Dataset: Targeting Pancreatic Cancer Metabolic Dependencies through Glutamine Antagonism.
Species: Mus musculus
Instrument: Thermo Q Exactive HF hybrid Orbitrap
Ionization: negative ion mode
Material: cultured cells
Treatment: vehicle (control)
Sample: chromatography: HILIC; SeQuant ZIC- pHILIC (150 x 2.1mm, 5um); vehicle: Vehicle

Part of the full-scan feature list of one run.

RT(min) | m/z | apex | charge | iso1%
11.61 | 123.876 | 3.1e4 | - | -
11.61 | 78.094 | 2.7e4 | - | -
11.63 | 114.935 | 1.6e5 | - | -
11.63 | 89.041 | 6.9e4 | - | -
11.63 | 292.058 | 4.4e4 | - | -
11.63 | 187.071 | 3.8e4 | - | -
11.63 | 76.957 | 2.8e4 | - | -
11.63 | 285.133 | 2.8e4 | - | -
11.63 | 377.085 | 2.7e4 | - | -
11.65 | 79.956 | 1.6e5 | - | -
11.65 | 161.056 | 6.3e4 | - | -
11.65 | 78.072 | 5.9e4 | - | -
11.65 | 143.034 | 3.9e4 | - | -
11.67 | 466.122 | 1.3e5 | - | -
11.67 | 297.972 | 5.6e4 | - | -
11.67 | 145.049 | 5.1e4 | - | -
11.67 | 232.924 | 4.5e4 | - | -
11.67 | 404.103 | 4.3e4 | - | -
11.67 | 125.005 | 3.6e4 | - | -
11.67 | 113.034 | 3.6e4 | - | -
11.67 | 78.966 | 3.2e4 | - | -
11.69 | 271.003 | 1.6e5 | - | -
11.69 | 154.946 | 1.2e5 | - | -
11.69 | 208.934 | 6.0e4 | - | -
11.69 | 145.050 | 5.4e4 | - | -
11.69 | 169.097 | 3.3e4 | - | -
11.72 | 78.060 | 5.3e4 | - | -
11.72 | 335.094 | 5.0e4 | - | -
11.72 | 375.949 | 4.5e4 | - | -
11.72 | 374.155 | 3.7e4 | - | -
11.72 | 71.013 | 2.7e4 | - | -
11.74 | 378.096 | 1.0e5 | - | -
11.74 | 78.061 | 5.0e4 | - | -
11.74 | 114.900 | 4.8e4 | - | -
11.74 | 113.035 | 4.8e4 | - | -
11.74 | 239.022 | 3.0e4 | - | -
11.74 | 121.992 | 2.5e4 | - | -
11.76 | 293.042 | 1.5e5 | - | -
11.76 | 78.072 | 5.1e4 | - | -
11.76 | 315.024 | 4.9e4 | - | -
